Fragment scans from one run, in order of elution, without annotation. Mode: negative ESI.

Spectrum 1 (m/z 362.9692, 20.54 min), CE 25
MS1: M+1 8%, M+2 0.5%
	340.4157[1]
	319.9831[4]
	318.9798[52]
	285.0385[1]
	257.8749[1]
	202.8852[2]
	202.1139[3]
	202.1073[5]
	202.1010[11]
	202.0788[100]
	201.0715[1]
	169.9931[2]
	168.9893[39]
	142.9129[1]
	118.9924[13]

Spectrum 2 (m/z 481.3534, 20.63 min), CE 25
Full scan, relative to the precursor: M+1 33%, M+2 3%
	481.3542[2]
	398.8416[1]
	202.8873[4]
	202.1260[1]
	202.1077[5]
	202.1011[10]
	202.0788[100]
	202.0433[3]

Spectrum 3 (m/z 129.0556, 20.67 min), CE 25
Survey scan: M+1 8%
	129.0555[100]
	101.6477[34]
	85.3164[31]
	83.6925[31]
	73.4555[37]
	72.3457[32]
	65.5399[31]
	63.6918[34]
	59.6773[36]
	58.1761[30]
	57.4189[37]
	54.9821[33]

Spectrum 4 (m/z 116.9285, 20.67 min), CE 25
	116.9282[100]
	99.9255[51]
	99.0084[2]
	73.0291[14]
	59.9045[1]

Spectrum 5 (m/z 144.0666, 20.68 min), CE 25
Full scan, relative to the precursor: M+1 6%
	144.0662[100]
	124.2896[35]
	76.7215[41]
	76.0685[36]
	75.8523[33]
	68.2411[34]
	61.4339[30]
	58.6826[32]
	58.1477[30]

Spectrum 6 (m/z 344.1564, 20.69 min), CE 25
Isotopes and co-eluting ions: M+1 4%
	344.1573[10]
	310.0103[1]
	299.8675[1]
	280.9839[2]
	253.8913[1]
	202.8846[2]
	202.1075[5]
	202.1012[10]
	202.0788[100]
	201.0702[2]
	150.9377[2]

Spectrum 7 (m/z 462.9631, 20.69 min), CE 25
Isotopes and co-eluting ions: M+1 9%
	418.9738[2]
	384.3035[1]
	383.9882[1]
	221.9260[1]
	218.9864[4]
	202.8875[3]
	202.1198[2]
	202.1077[5]
	202.1011[10]
	202.0788[100]
	202.0438[6]
	168.9891[4]
	122.8647[1]

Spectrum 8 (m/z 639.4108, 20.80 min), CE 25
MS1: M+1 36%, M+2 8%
	639.4133[14]
	578.6535[1]
	463.3797[3]
	309.1741[1]
	202.1144[3]
	202.1011[11]
	202.0788[100]
	202.0500[9]
	201.0713[2]
	113.0240[3]

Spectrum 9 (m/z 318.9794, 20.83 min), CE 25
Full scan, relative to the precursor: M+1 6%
	318.9798[98]
	202.8883[1]
	202.1074[3]
	202.1011[7]
	202.0788[56]
	169.9933[2]
	168.9893[100]
	118.9923[40]

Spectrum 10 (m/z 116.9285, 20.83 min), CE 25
	116.9282[100]
	99.9255[51]
	94.8800[1]
	73.0291[12]

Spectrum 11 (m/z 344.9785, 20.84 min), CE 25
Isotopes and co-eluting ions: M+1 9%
	280.9833[2]
	280.7758[1]
	266.9534[1]
	202.8891[4]
	202.1137[3]
	202.1012[9]
	202.0788[100]
	202.0383[3]
	201.0705[2]
	165.8670[1]
	150.9548[1]
	150.9388[2]
	150.9230[1]
	150.9001[1]
	110.1100[1]
	96.9598[1]

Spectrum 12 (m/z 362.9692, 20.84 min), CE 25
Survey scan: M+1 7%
	327.3637[1]
	319.9828[3]
	318.9797[49]
	291.9648[1]
	226.1825[1]
	202.1262[1]
	202.1138[3]
	202.1072[4]
	202.1013[12]
	202.0788[100]
	202.0496[7]
	201.0717[2]
	169.9931[2]
	168.9893[44]
	118.9923[15]
	82.0729[1]
	81.8870[1]

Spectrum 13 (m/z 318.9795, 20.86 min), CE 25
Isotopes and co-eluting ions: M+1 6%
	318.9798[68]
	231.1473[1]
	207.8885[1]
	202.8863[3]
	202.1137[4]
	202.1074[6]
	202.1010[11]
	202.0959[13]
	202.0788[100]
	178.0346[1]
	169.9927[4]
	168.9893[94]
	150.9425[2]
	150.9344[2]
	150.9262[1]
	118.9923[36]
	63.9230[1]

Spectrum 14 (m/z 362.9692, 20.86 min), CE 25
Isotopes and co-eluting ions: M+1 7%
	353.8624[1]
	319.9828[4]
	318.9795[37]
	306.8839[1]
	266.0387[1]
	202.8889[2]
	202.1140[4]
	202.1012[9]
	202.0788[100]
	202.0500[10]
	193.9328[1]
	169.9927[2]
	168.9894[42]
	118.9924[13]

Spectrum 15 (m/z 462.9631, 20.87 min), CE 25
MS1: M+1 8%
	419.9775[1]
	418.9746[4]
	218.9865[3]
	202.8886[2]
	202.1136[3]
	202.1073[4]
	202.1012[11]
	202.0788[100]
	202.0429[2]
	202.0380[3]
	201.0704[1]
	177.8389[1]
	168.9893[4]
	150.9397[2]
	150.9339[1]

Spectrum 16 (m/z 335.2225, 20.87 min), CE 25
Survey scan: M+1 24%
	335.2234[3]
	269.9234[1]
	227.2362[1]
	209.1175[1]
	202.8882[2]
	202.1135[3]
	202.1075[3]
	202.1011[11]
	202.0788[100]
	202.0501[9]
	202.0381[3]
	119.9805[1]
	109.0166[1]
	106.9464[1]
	59.9762[1]

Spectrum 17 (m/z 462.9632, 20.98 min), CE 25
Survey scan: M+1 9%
	445.0341[1]
	218.9864[3]
	202.8877[2]
	202.1189[1]
	202.1145[2]
	202.1073[5]
	202.1012[10]
	202.0788[100]
	202.0444[4]
	201.0710[1]
	168.9893[4]
	115.8562[1]

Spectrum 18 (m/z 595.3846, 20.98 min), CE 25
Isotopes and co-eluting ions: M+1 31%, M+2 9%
	595.3867[20]
	202.8894[3]
	202.1146[2]
	202.1074[4]
	202.1012[10]
	202.0788[100]
	86.1023[1]

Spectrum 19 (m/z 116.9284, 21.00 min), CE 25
	116.9282[100]
	99.9255[50]
	99.0085[2]
	73.0291[13]
	56.9721[1]

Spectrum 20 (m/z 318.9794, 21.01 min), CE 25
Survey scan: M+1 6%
	318.9797[71]
	202.1140[1]
	202.1011[6]
	202.0788[54]
	201.0718[1]
	169.9928[2]
	168.9893[100]
	118.9924[37]

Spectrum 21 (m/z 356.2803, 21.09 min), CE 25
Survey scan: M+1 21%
	256.2365[14]
	255.2331[100]
	202.8872[2]
	202.1199[2]
	202.1077[5]
	202.1011[9]
	202.0788[83]
	202.0435[4]
	201.0707[1]

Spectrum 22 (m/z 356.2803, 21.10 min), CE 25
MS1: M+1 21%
	256.2367[16]
	255.2331[71]
	202.8921[1]
	202.1259[2]
	202.1075[6]
	202.1010[11]
	202.0788[100]
	201.0718[2]
	150.9578[1]
	150.9419[2]
	150.9331[2]
	150.9257[1]
	84.9871[1]

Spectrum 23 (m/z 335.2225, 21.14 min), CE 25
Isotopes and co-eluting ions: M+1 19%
	335.2237[2]
	270.9320[1]
	209.1186[2]
	202.8883[4]
	202.1073[5]
	202.1013[9]
	202.0788[100]
	202.0443[4]
	201.0702[1]
	170.0236[1]
	74.9290[1]

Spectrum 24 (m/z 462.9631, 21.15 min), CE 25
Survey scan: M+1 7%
	433.7010[1]
	418.9739[3]
	218.9868[2]
	202.8883[2]
	202.1075[5]
	202.1010[9]
	202.0788[100]
	202.0435[6]
	201.9747[1]
	201.0706[1]
	168.9891[4]
	127.0396[1]
	100.1123[1]

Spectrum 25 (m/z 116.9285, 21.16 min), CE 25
	116.9282[100]
	99.9255[54]
	99.0085[1]
	73.0291[15]
	65.0596[1]

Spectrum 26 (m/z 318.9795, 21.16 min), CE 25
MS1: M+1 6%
	318.9796[67]
	283.1127[1]
	237.8923[1]
	202.8883[3]
	202.1074[6]
	202.1011[9]
	202.0788[100]
	201.0708[3]
	169.9928[4]
	168.9894[93]
	139.9996[1]
	119.9958[3]
	118.9924[38]
	66.9792[1]
	58.9185[1]

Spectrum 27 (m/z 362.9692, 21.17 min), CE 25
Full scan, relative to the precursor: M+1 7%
	319.9831[2]
	318.9797[46]
	314.1215[1]
	202.8869[1]
	202.1075[6]
	202.1012[12]
	202.0788[100]
	201.0711[1]
	184.2195[1]
	170.1894[1]
	168.9893[52]
	118.9923[19]
	64.8888[1]

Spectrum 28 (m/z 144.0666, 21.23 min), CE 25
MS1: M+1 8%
	144.0665[100]
	100.9333[47]
	59.9700[18]

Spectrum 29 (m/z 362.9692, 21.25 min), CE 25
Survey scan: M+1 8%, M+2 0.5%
	319.9831[4]
	318.9797[28]
	316.0631[1]
	202.8890[3]
	202.1147[4]
	202.1071[3]
	202.1013[12]
	202.0788[100]
	202.0497[7]
	201.0713[2]
	190.0280[1]
	169.9930[1]
	168.9893[43]
	140.9384[1]
	134.8288[1]
	118.9923[13]
	108.8598[1]

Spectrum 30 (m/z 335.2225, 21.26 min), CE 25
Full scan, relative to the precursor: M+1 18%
	202.1012[11]
	202.0788[100]
	202.0500[8]
	197.7761[1]

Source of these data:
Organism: Homo sapiens
Mass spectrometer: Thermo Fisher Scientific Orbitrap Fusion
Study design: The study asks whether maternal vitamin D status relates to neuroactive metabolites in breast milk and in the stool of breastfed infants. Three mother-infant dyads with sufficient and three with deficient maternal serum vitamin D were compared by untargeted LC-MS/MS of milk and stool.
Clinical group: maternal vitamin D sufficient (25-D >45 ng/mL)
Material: infant stool
Extract: methanol
This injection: vitamin d status: High; chromatography: Reversed phase; Phenomenex Luna C18 (100 mm x 1 mm, 3-micron, 100 angstrom Pore)
Project: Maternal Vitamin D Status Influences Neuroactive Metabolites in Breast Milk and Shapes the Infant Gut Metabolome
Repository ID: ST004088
